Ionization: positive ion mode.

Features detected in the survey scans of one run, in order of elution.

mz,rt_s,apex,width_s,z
646.619,994,6.4e1,21,-
664.654,994,5.5e1,4,-
591.558,994,4.4e1,4,-
553.535,994,3.8e1,5,-
572.498,994,3.5e1,6,-
494.455,994,3.4e1,6,-
730.709,994,1.9e1,6,-
662.641,994,5.9e1,12,-
265.959,994,5.9e1,18,-
623.619,994,4.0e1,2,-
584.595,994,3.2e1,5,-
519.462,994,1.6e1,5,-
304.972,994,1.4e1,8,-
507.455,994,1.4e1,5,-
557.471,994,1.3e1,6,-
616.565,995,6.5e1,18,-
676.654,995,5.5e1,4,-
534.487,995,4.7e1,8,-
672.620,995,4.6e1,13,-
649.624,995,4.4e1,6,-
383.283,995,1.8e1,5,-
136.016,995,1.4e1,4,-
610.609,995,6.7e1,8,-
362.916,995,5.5e1,4,-
563.526,995,4.2e1,9,-
498.893,995,3.8e1,7,-
558.487,995,3.1e1,6,-
129.985,995,2.8e1,5,-
602.559,996,6.0e1,17,-
609.607,996,5.2e1,3,-
567.554,996,4.6e1,3,-
561.495,996,3.6e1,5,-
635.622,996,3.4e1,3,-
525.507,996,2.9e1,3,-
492.442,996,1.8e1,8,-
326.863,996,1.7e1,4,-
717.685,996,1.6e1,7,-
670.617,996,3.4e1,7,-
549.511,996,3.3e1,5,-
407.317,996,1.7e1,7,-
102.122,996,1.1e1,6,-
713.663,996,1.1e1,5,-
630.590,997,5.3e1,7,-
666.674,997,4.7e1,8,-
565.545,997,4.7e1,4,-
532.470,997,3.9e1,6,-
685.421,997,2.3e1,3,-
170.091,997,1.7e1,5,-
471.339,997,1.5e1,6,-
483.450,997,1.4e1,5,-
735.780,997,1.1e1,5,-
105.951,997,1.1e1,4,-
646.605,997,6.2e1,5,1
586.517,997,3.7e1,10,-
597.587,997,3.6e1,4,-
692.691,997,3.3e1,7,-
186.146,997,1.9e1,4,-
870.773,997,1.4e1,3,-
517.430,997,1.2e1,6,-
362.923,998,5.2e1,4,-
546.483,998,3.9e1,4,-
601.519,998,3.1e1,4,-
525.516,998,2.7e1,4,-
687.637,998,2.2e1,8,-
673.629,998,2.2e1,6,-
541.553,998,2.1e1,4,-
560.500,998,4.6e1,7,-
485.359,998,4.4e1,2,-
676.661,998,4.3e1,3,-
496.472,998,4.3e1,5,-
566.879,998,4.3e1,23,-
510.488,998,4.2e1,4,-
577.531,998,4.1e1,12,-
625.194,998,3.1e1,4,-
575.393,998,2.1e1,16,-
407.326,998,1.9e1,12,-
724.669,998,1.8e1,4,-
600.539,999,4.4e1,3,-
621.606,999,4.2e1,7,-
353.296,999,3.9e1,4,-
617.562,999,3.5e1,4,-
571.471,999,2.6e1,7,-
480.440,999,2.5e1,5,-
514.525,999,2.3e1,4,-
740.695,999,1.6e1,5,-
644.595,1000,6.0e1,26,-
146.979,1000,4.2e1,10,-
659.620,1000,3.3e1,4,-
661.642,1000,3.0e1,6,-
718.690,1000,2.7e1,8,-
523.491,1000,2.7e1,3,-
619.421,1000,2.2e1,5,-
357.257,1000,1.6e1,9,-
678.678,1000,4.4e1,4,-
694.680,1000,3.4e1,3,-
626.170,1000,2.3e1,4,-
103.955,1000,2.0e1,5,-
484.467,1000,1.8e1,4,-
149.022,1001,6.3e1,4,-
610.604,1001,6.3e1,5,-
526.526,1001,4.5e1,6,-
642.591,1001,4.3e1,6,-
624.184,1001,3.7e1,13,-
615.547,1001,2.9e1,7,-
625.618,1001,2.9e1,8,-
629.575,1001,2.2e1,4,-
638.633,1001,5.3e1,5,-
429.235,1001,5.1e1,4,-
595.586,1001,4.7e1,15,-
649.630,1001,3.3e1,6,-
734.785,1001,3.2e1,4,-
494.464,1001,3.2e1,6,-
143.065,1001,2.3e1,11,-
545.469,1001,2.0e1,6,-
715.688,1001,1.9e1,6,-
452.405,1001,1.2e1,5,-
157.082,1002,6.1e1,5,-
611.175,1002,5.5e1,8,-
588.531,1002,5.5e1,7,-
650.635,1002,5.4e1,5,-
591.550,1002,4.0e1,2,-
583.593,1002,3.3e1,5,-
702.671,1002,2.6e1,5,-
487.346,1002,2.4e1,7,-
691.679,1002,2.1e1,4,-
783.550,1002,6.1e1,3,-
551.516,1002,4.4e1,5,-
567.558,1002,3.8e1,4,-
603.550,1002,3.3e1,2,-
680.685,1002,3.2e1,8,-
702.848,1002,2.8e1,6,-
625.182,1002,2.4e1,8,-
643.590,1002,2.3e1,7,-
507.460,1002,1.9e1,3,-
619.584,1003,4.6e1,11,-
103.952,1003,2.3e1,12,-
454.412,1003,1.2e1,2,-
512.499,1003,4.2e1,6,-
584.596,1003,3.0e1,5,-
726.682,1003,2.4e1,4,-
504.449,1003,2.0e1,3,-
530.831,1003,1.4e1,4,-
616.564,1004,6.2e1,4,-
628.563,1004,5.0e1,11,-
716.682,1004,2.8e1,5,-
734.767,1004,2.7e1,4,-
527.525,1004,1.9e1,4,-
657.606,1004,1.9e1,4,-
495.456,1004,1.9e1,4,-
265.957,1004,6.7e1,12,-
577.529,1004,4.6e1,5,-
498.486,1004,4.0e1,10,-
546.490,1004,3.9e1,4,-
688.664,1004,3.9e1,3,-
530.456,1004,2.4e1,7,-
217.102,1004,1.5e1,6,-
467.424,1004,1.3e1,2,-
664.654,1005,5.3e1,4,-
614.551,1005,4.2e1,3,-
704.686,1005,4.1e1,20,-
617.575,1005,4.0e1,5,-
670.622,1005,3.9e1,5,-
770.814,1005,3.1e1,8,-
638.645,1005,4.7e1,5,-
634.868,1005,3.9e1,7,-
498.889,1005,3.7e1,10,-
506.467,1005,2.7e1,6,-
519.452,1005,1.8e1,7,-
522.493,1006,5.6e1,16,-
560.503,1006,5.1e1,5,-
633.601,1006,4.1e1,12,-
702.681,1006,3.3e1,4,-
549.508,1006,3.1e1,4,-
571.475,1006,2.6e1,3,-
587.511,1006,2.4e1,6,-
509.477,1006,2.0e1,10,-
478.429,1006,1.5e1,9,-
607.578,1006,6.2e1,36,-
492.441,1006,2.3e1,4,-
621.592,1007,6.0e1,4,-
524.509,1007,5.9e1,11,-
539.527,1007,5.3e1,18,-
534.493,1007,5.1e1,5,-
688.656,1007,4.3e1,8,-
656.594,1007,3.9e1,8,-
546.480,1007,3.7e1,7,-
704.670,1007,3.1e1,6,-
561.496,1007,2.9e1,5,-
484.478,1007,2.5e1,5,-
672.627,1007,5.2e1,6,-
510.491,1007,4.6e1,8,-
555.568,1007,2.7e1,2,-
659.634,1007,2.6e1,6,-
660.624,1008,6.5e1,15,-
574.517,1008,5.5e1,16,1
512.511,1008,4.1e1,5,-
498.493,1008,3.5e1,12,-
599.528,1008,3.0e1,5,-
537.505,1008,2.9e1,7,-
537.904,1008,2.2e1,3,-
605.878,1008,2.0e1,9,-
103.955,1008,1.8e1,11,-
504.440,1008,1.6e1,5,-
497.480,1008,1.3e1,6,-
313.232,1008,2.1e1,6,-
341.264,1008,1.8e1,4,-
102.083,1008,1.2e1,5,-
170.086,1008,1.1e1,5,-
663.661,1009,3.5e1,5,-
675.632,1009,3.3e1,5,-
558.497,1009,3.0e1,6,-
732.729,1009,2.1e1,3,-
681.699,1009,1.4e1,6,-
362.925,1009,5.6e1,14,-
600.541,1009,4.5e1,6,-
520.466,1009,4.3e1,4,-
678.678,1009,4.2e1,4,-
570.583,1009,3.9e1,6,-
532.474,1009,3.5e1,10,-
680.670,1009,3.3e1,5,-
569.584,1009,3.1e1,7,-
626.553,1009,2.6e1,4,-
708.730,1009,2.1e1,6,-
758.730,1009,1.4e1,5,-
678.666,1010,4.6e1,6,-
684.630,1010,3.5e1,10,-
525.501,1010,3.1e1,4,-
401.930,1010,2.2e1,4,-
624.627,1011,6.4e1,11,-
406.325,1011,5.8e1,7,-
565.533,1011,4.3e1,4,-
528.535,1011,2.8e1,7,-
143.065,1011,2.7e1,7,-
677.678,1011,2.3e1,6,-
454.422,1011,1.5e1,4,-
508.468,1011,4.2e1,5,-
661.635,1011,3.3e1,4,-
615.551,1011,2.7e1,3,-
599.514,1011,2.1e1,6,-
429.296,1011,1.8e1,7,-
490.421,1011,1.7e1,5,-
478.425,1011,1.7e1,3,-
721.701,1011,1.6e1,8,-
551.525,1012,4.5e1,3,-
642.578,1012,4.5e1,10,-
611.612,1012,3.8e1,10,-
659.604,1012,2.7e1,4,-
313.235,1012,2.1e1,4,-
385.280,1012,1.7e1,5,-
682.604,1012,1.7e1,6,-
653.673,1012,2.0e1,6,-
726.664,1012,1.9e1,5,-
938.728,1012,1.1e1,4,-
526.512,1013,5.6e1,3,-
265.961,1013,5.3e1,3,-
672.624,1013,4.5e1,7,-
518.460,1013,3.5e1,18,-
601.523,1013,3.1e1,14,-
634.860,1013,3.1e1,6,-
555.557,1013,3.1e1,5,-
327.247,1013,1.7e1,7,-
481.442,1013,1.2e1,6,-
616.568,1013,6.2e1,12,-
157.079,1013,6.0e1,16,-
666.653,1013,4.0e1,5,-
734.756,1013,3.3e1,3,-
129.985,1013,3.2e1,10,-
584.491,1013,2.5e1,7,-
639.642,1013,1.9e1,3,-
105.953,1013,1.5e1,4,-
540.534,1014,6.3e1,13,-
574.512,1014,5.8e1,8,-
591.542,1014,4.1e1,5,-
649.623,1014,3.9e1,3,-
525.515,1014,3.2e1,8,-
624.619,1014,6.7e1,4,-
538.156,1014,5.3e1,4,-
542.102,1014,4.6e1,6,-
543.110,1014,4.1e1,6,-
498.484,1014,3.9e1,9,-
470.455,1014,2.0e1,4,-
644.602,1015,6.2e1,6,-
577.532,1015,4.5e1,8,-
631.568,1015,3.7e1,8,-
702.666,1015,3.5e1,8,-
146.981,1015,3.4e1,5,-
523.485,1015,3.1e1,5,-
551.171,1015,3.0e1,4,-
629.552,1015,2.5e1,8,-
698.629,1015,2.3e1,7,-
493.436,1015,1.5e1,4,-
476.407,1015,1.4e1,4,-
542.115,1015,6.2e1,5,-
647.608,1015,4.1e1,8,-
600.531,1015,3.5e1,3,-
770.841,1015,3.5e1,5,-
542.555,1015,3.3e1,3,-
509.476,1015,2.7e1,6,-
687.634,1015,2.5e1,6,-
513.513,1015,2.0e1,4,-
537.908,1015,1.7e1,4,-
588.540,1016,6.5e1,2,-
664.662,1016,5.9e1,3,-
658.616,1016,4.5e1,12,-
572.515,1016,4.2e1,5,-
686.647,1016,3.3e1,4,-
504.440,1016,2.4e1,6,-
609.601,1016,5.4e1,13,-
565.529,1016,5.2e1,3,-
498.884,1016,5.0e1,6,-
670.602,1016,3.9e1,8,-
640.557,1016,3.1e1,5,-
598.620,1016,3.0e1,3,-
716.686,1016,2.8e1,11,-
482.467,1016,2.1e1,6,-
490.435,1016,1.5e1,3,-
149.929,1016,1.0e1,4,-
662.647,1017,5.8e1,3,-
498.489,1017,3.0e1,5,-
544.468,1017,2.9e1,2,-
506.465,1017,2.8e1,4,-
341.260,1017,2.3e1,5,-
726.676,1017,2.3e1,5,-
689.671,1017,2.2e1,4,-
690.657,1017,4.3e1,6,-
556.557,1017,4.2e1,7,-
627.544,1017,2.6e1,4,-
129.983,1017,2.3e1,7,-
712.653,1017,2.0e1,5,-
605.890,1017,2.0e1,5,-
466.428,1017,1.9e1,3,-
623.626,1018,4.2e1,4,-
563.522,1018,4.1e1,3,-
684.620,1018,3.2e1,7,-
414.260,1018,3.1e1,5,-
147.933,1018,1.0e1,4,-
539.522,1018,3.6e1,4,-
487.360,1018,3.3e1,6,-
659.618,1018,3.1e1,7,-
555.553,1018,2.8e1,3,-
655.606,1018,2.0e1,5,-
105.950,1018,1.2e1,4,-
605.563,1019,4.5e1,4,-
626.520,1019,2.6e1,5,-
507.451,1019,2.2e1,3,-
741.860,1019,2.2e1,8,-
144.977,1019,6.7e1,5,-
595.588,1019,5.0e1,4,-
508.465,1019,4.3e1,4,-
661.626,1019,3.7e1,8,-
588.534,1020,6.3e1,3,-
469.912,1020,2.7e1,8,-
143.065,1020,2.6e1,9,-
689.648,1020,2.5e1,5,-
527.524,1020,2.4e1,6,-
974.772,1020,1.3e1,4,-
600.534,1021,4.8e1,5,-
678.672,1021,6.0e1,12,-
702.852,1021,4.2e1,5,-
341.501,1021,4.1e1,3,-
361.327,1021,4.1e1,3,-
193.156,1021,3.2e1,4,-
103.952,1021,2.7e1,5,-
605.879,1021,2.2e1,5,-
708.706,1021,2.1e1,6,-
698.637,1022,5.3e1,3,-
146.979,1022,3.7e1,11,-
374.301,1022,3.5e1,3,-
211.165,1022,2.3e1,3,-
961.552,1022,2.1e1,7,-
1042.741,1022,1.4e1,7,-
718.697,1022,3.2e1,4,-
673.890,1022,1.9e1,6,-
687.480,1022,1.7e1,2,-
341.266,1023,4.0e1,3,-
186.144,1023,1.3e1,6,-
593.573,1023,6.5e1,6,-
643.581,1023,2.9e1,5,-
703.677,1023,2.8e1,4,-
693.694,1023,2.4e1,6,-
537.892,1023,2.2e1,5,-
742.683,1023,1.6e1,5,-
468.453,1023,1.4e1,4,-
464.410,1023,1.4e1,4,-
102.124,1023,1.3e1,8,-
623.607,1024,5.9e1,4,-
637.621,1024,5.6e1,5,-
670.608,1024,4.9e1,4,-
539.517,1024,4.7e1,6,-
647.605,1024,4.3e1,3,-
575.517,1024,4.2e1,6,-
673.622,1024,4.0e1,3,-
563.513,1024,3.8e1,4,-
480.442,1024,3.2e1,4,-
714.670,1024,3.0e1,7,1
730.691,1024,2.7e1,9,-
477.396,1024,1.6e1,3,-
652.662,1024,6.5e1,4,-
628.562,1024,5.6e1,4,-
690.670,1024,5.3e1,10,-
